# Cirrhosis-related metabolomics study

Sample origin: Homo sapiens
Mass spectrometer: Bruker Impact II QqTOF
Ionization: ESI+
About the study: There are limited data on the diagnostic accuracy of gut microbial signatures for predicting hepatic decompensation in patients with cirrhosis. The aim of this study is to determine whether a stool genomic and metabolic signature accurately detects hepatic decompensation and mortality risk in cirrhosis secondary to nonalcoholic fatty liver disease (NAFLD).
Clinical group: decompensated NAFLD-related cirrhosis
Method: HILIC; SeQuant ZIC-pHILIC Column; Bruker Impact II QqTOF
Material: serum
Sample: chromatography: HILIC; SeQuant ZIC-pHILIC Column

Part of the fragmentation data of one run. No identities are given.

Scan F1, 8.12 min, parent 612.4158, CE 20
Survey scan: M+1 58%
above 20% of base peak: m/z 496.339 495.342 378.260 352.244 261.180 235.165 118.086
5-20%: m/z 379.259

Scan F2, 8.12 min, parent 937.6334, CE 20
above 20% of base peak: m/z 586.402 469.323 118.087
5-20%: m/z 820.563 704.486 703.483 587.405 475.172 470.328 352.244

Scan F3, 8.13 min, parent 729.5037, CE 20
above 20% of base peak: m/z 613.419 496.344 495.345 469.324 378.261 352.244 261.180 235.166 118.086

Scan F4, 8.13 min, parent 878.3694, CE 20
above 20% of base peak: m/z 469.325 118.087
5-20%: m/z 761.291 703.482 586.403 352.246 235.164 119.090

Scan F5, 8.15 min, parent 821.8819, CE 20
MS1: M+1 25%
above 20% of base peak: m/z 821.890 803.883 703.481 587.408 586.403 470.326 469.324 352.245 235.166
5-20%: m/z 353.246

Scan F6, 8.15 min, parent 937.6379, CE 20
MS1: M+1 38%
above 20% of base peak: m/z 586.405 469.324 118.087
5-20%: m/z 820.558 703.479 587.407 475.173 470.329 352.245 119.091

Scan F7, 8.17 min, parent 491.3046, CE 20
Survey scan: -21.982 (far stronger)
above 20% of base peak: m/z 261.181 257.147 235.164 118.087

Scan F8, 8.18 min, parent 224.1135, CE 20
above 20% of base peak: m/z 144.066 138.056 126.055

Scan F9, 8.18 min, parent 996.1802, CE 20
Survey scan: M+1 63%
above 20% of base peak: m/z 235.165 118.086
5-20%: m/z 469.326 352.245

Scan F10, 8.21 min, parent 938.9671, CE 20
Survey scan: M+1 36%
above 20% of base peak: m/z 118.087
5-20%: m/z 937.331 475.174 119.090
below 5%: m/z 586.404 469.325

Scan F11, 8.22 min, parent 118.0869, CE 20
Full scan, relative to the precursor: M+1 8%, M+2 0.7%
above 20% of base peak: m/z 118.087

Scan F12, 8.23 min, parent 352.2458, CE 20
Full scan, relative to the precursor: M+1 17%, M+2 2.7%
above 20% of base peak: m/z 235.165 118.087
5-20%: m/z 119.090

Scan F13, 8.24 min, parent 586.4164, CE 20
above 20% of base peak: m/z 352.243 235.166
5-20%: m/z 470.327 469.327 353.250 236.169 118.087

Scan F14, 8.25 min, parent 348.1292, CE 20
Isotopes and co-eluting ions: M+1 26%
above 20% of base peak: m/z 235.165 137.061 118.087
5-20%: m/z 138.064

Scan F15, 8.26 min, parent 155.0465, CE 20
above 20% of base peak: m/z 155.044

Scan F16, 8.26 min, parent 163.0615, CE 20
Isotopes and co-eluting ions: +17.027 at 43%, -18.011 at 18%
above 20% of base peak: m/z 120.081

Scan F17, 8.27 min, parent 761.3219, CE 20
above 20% of base peak: m/z 759.578 759.285 758.572 477.184 476.176 475.173 299.138 184.074

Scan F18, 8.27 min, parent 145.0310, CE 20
above 20% of base peak: m/z 98.097 84.081

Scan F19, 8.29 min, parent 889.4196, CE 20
above 20% of base peak: m/z 887.381 604.267 603.267 591.268
5-20%: m/z 592.269

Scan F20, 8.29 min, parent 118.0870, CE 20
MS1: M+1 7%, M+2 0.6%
above 20% of base peak: m/z 118.087
below 5%: m/z 72.081

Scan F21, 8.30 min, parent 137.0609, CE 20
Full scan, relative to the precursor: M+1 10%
above 20% of base peak: m/z 137.061 94.042

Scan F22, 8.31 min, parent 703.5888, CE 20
above 20% of base peak: m/z 703.582 184.074
5-20%: m/z 701.556

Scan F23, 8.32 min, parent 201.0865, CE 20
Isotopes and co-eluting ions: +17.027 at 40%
above 20% of base peak: m/z 70.066

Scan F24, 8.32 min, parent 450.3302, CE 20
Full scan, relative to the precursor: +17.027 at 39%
above 20% of base peak: m/z 414.303

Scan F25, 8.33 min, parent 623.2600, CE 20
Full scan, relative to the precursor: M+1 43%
above 20% of base peak: m/z 623.268 477.153 459.143 147.114

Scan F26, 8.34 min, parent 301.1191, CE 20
above 20% of base peak: m/z 299.137 255.113

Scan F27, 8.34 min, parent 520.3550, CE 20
above 20% of base peak: m/z 184.073 104.108

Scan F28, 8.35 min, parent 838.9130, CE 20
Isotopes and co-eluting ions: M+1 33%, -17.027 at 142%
above 20% of base peak: m/z 821.886 803.875

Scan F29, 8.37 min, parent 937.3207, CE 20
above 20% of base peak: m/z 937.332 935.326 476.179 475.173 118.088

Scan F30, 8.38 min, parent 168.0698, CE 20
above 20% of base peak: m/z 168.070 120.081

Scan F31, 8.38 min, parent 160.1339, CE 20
above 20% of base peak: m/z 114.129

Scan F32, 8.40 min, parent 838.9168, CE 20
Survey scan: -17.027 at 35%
above 20% of base peak: m/z 822.886 821.893 803.876

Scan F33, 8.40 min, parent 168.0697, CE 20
above 20% of base peak: m/z 168.070 120.082

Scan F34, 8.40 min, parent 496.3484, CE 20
above 20% of base peak: m/z 496.342 184.074 104.107
5-20%: m/z 494.324

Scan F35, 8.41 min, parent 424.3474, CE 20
above 20% of base peak: m/z 424.343 85.029

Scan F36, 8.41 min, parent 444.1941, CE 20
above 20% of base peak: m/z 444.196 435.695 435.190 84.081

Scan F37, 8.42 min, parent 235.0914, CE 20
above 20% of base peak: m/z 118.087
5-20%: m/z 119.091

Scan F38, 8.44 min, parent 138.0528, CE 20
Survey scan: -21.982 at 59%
above 20% of base peak: m/z 138.056

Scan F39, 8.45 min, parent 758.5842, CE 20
above 20% of base peak: m/z 758.574 475.173 184.073
5-20%: m/z 477.189 476.177 299.140

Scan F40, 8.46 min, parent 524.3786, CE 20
above 20% of base peak: m/z 522.357 184.074 104.107

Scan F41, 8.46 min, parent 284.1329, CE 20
above 20% of base peak: m/z 282.101 118.086 103.039 73.028

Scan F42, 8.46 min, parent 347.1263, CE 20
above 20% of base peak: m/z 137.061
5-20%: m/z 347.125 138.063

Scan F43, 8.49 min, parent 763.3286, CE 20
above 20% of base peak: m/z 763.318 761.306 475.173
5-20%: m/z 761.594 760.590 478.192 477.184 476.176 299.139 184.074

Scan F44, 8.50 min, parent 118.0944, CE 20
above 20% of base peak: m/z 72.081

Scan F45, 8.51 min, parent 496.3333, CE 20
above 20% of base peak: m/z 496.341 184.074 104.107
5-20%: m/z 477.151

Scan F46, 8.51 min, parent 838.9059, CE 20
above 20% of base peak: m/z 822.898 821.889

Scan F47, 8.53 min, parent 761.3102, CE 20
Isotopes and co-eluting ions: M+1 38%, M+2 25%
above 20% of base peak: m/z 761.305 475.174 184.074
5-20%: m/z 759.572 759.295 758.572 477.184 476.178 299.138

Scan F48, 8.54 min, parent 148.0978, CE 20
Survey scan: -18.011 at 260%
above 20% of base peak: m/z 86.060

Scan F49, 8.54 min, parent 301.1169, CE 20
above 20% of base peak: m/z 255.113 170.057 153.029

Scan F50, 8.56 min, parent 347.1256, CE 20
above 20% of base peak: m/z 347.124 137.060

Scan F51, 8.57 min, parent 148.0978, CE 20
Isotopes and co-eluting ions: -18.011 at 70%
above 20% of base peak: m/z 148.098 86.060

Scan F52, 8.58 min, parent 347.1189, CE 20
above 20% of base peak: m/z 137.061

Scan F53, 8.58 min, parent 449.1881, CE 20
above 20% of base peak: m/z 449.193 414.303

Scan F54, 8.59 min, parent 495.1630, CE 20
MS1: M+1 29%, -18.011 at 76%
above 20% of base peak: m/z 184.074 104.107
5-20%: m/z 477.151

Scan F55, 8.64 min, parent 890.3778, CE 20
above 20% of base peak: m/z 888.387 887.384 604.276 603.269 591.268
5-20%: m/z 592.274

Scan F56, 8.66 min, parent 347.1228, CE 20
above 20% of base peak: m/z 347.123 345.145

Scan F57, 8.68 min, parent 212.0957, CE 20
above 20% of base peak: m/z 212.094

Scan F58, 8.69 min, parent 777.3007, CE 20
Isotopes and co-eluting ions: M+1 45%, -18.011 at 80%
above 20% of base peak: m/z 777.301 775.316

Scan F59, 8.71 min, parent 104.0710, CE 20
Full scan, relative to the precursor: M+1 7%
above 20% of base peak: m/z 104.071

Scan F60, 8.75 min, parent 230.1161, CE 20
above 20% of base peak: m/z 230.113 142.086 70.065

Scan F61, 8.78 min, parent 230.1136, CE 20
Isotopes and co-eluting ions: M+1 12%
above 20% of base peak: m/z 230.113 142.087 70.065
5-20%: m/z 114.056

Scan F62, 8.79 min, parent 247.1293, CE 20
above 20% of base peak: m/z 86.096

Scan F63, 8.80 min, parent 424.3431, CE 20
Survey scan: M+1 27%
above 20% of base peak: m/z 424.343 301.117 85.029

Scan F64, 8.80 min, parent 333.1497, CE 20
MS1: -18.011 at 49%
above 20% of base peak: m/z 315.135 273.124 168.070 166.088 120.082

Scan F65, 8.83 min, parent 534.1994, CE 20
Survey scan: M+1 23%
above 20% of base peak: m/z 166.087
5-20%: m/z 534.201 167.091 120.082

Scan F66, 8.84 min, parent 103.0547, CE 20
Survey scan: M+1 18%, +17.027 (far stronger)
above 20% of base peak: m/z 103.055 77.038

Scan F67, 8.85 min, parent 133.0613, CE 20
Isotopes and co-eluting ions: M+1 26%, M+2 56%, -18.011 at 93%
above 20% of base peak: m/z 103.055

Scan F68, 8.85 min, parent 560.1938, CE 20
above 20% of base peak: m/z 166.087 120.081

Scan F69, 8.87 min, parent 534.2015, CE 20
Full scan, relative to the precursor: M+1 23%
above 20% of base peak: m/z 166.087
5-20%: m/z 534.203 167.090 120.082

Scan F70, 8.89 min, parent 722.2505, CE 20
above 20% of base peak: m/z 722.248 166.087
5-20%: m/z 167.091 120.082

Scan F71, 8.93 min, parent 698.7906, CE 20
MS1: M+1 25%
above 20% of base peak: m/z 184.074

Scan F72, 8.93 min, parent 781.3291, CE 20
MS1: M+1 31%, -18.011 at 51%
above 20% of base peak: m/z 698.787 616.182 184.074 166.087

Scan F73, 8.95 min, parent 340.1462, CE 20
above 20% of base peak: m/z 175.072 166.086 120.082 116.071

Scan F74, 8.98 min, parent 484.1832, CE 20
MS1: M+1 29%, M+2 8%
above 20% of base peak: m/z 116.071
5-20%: m/z 117.074

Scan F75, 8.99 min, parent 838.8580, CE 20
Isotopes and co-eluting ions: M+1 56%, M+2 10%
above 20% of base peak: m/z 116.071
5-20%: m/z 166.088 117.075

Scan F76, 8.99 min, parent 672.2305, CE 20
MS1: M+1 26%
above 20% of base peak: m/z 116.071
5-20%: m/z 672.232 184.073

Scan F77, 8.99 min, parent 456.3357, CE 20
above 20% of base peak: m/z 456.332
5-20%: m/z 454.318 277.216 116.072 85.029

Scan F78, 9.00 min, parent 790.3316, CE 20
above 20% of base peak: m/z 788.612 787.606 699.295 698.791 454.153 384.152 292.102 274.091 184.074 166.087

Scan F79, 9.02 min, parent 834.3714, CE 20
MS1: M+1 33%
above 20% of base peak: m/z 116.071
below 5%: m/z 166.087 117.074

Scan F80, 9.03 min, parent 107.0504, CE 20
above 20% of base peak: m/z 79.054

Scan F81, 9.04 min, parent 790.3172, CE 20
above 20% of base peak: m/z 790.312 788.609 787.605 454.160 384.149 292.101 274.091 222.098 184.075 166.087

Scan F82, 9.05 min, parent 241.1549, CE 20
above 20% of base peak: m/z 241.154

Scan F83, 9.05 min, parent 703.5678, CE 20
above 20% of base peak: m/z 703.575 184.074
5-20%: m/z 701.561 699.292 698.791 177.088 120.081

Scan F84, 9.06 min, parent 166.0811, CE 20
above 20% of base peak: m/z 120.081 103.054
5-20%: m/z 121.085
below 5%: m/z 93.070

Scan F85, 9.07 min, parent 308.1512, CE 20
above 20% of base peak: m/z 272.131 116.071 93.070

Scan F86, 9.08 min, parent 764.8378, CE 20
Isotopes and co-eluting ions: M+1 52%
above 20% of base peak: m/z 116.071
below 5%: m/z 762.313

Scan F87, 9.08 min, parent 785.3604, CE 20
above 20% of base peak: m/z 783.582 783.370 782.574 777.342 184.074 166.087
5-20%: m/z 776.842 698.792

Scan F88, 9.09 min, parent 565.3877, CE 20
above 20% of base peak: m/z 116.072
5-20%: m/z 565.381

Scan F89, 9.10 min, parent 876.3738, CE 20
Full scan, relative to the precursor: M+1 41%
above 20% of base peak: m/z 874.411 873.403 763.314 762.307 761.307 477.186 475.172

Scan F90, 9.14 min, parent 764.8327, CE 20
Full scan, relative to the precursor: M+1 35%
above 20% of base peak: m/z 116.071
below 5%: m/z 762.593 477.188 117.074

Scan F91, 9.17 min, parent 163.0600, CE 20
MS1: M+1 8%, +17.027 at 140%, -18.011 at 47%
above 20% of base peak: m/z 120.082 103.054

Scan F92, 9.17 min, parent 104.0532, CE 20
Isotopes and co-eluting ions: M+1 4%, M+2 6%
above 20% of base peak: m/z 103.055

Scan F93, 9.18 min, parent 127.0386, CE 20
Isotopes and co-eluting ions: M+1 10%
above 20% of base peak: m/z 84.081
5-20%: m/z 69.033

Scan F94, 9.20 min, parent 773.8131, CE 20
above 20% of base peak: m/z 699.290 698.793 150.060 132.102 130.087
5-20%: m/z 699.791 177.088

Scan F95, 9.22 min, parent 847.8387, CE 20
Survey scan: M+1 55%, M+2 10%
above 20% of base peak: m/z 150.059
5-20%: m/z 773.818 699.294 698.792 177.087 152.057 151.061 133.033 130.087
below 5%: m/z 845.396

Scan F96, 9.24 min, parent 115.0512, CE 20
above 20% of base peak: m/z 70.065
below 5%: m/z 71.069

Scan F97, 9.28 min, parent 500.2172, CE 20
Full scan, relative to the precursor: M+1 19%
above 20% of base peak: m/z 130.087
5-20%: m/z 132.103 131.090

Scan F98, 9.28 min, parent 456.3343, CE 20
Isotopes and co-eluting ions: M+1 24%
above 20% of base peak: m/z 456.333
5-20%: m/z 454.318 277.216 132.102 130.087 85.028
below 5%: m/z 379.246 150.059

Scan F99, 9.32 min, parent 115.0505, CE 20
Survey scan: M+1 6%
above 20% of base peak: m/z 70.065

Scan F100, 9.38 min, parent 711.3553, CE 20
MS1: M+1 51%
above 20% of base peak: m/z 711.351
5-20%: m/z 698.793
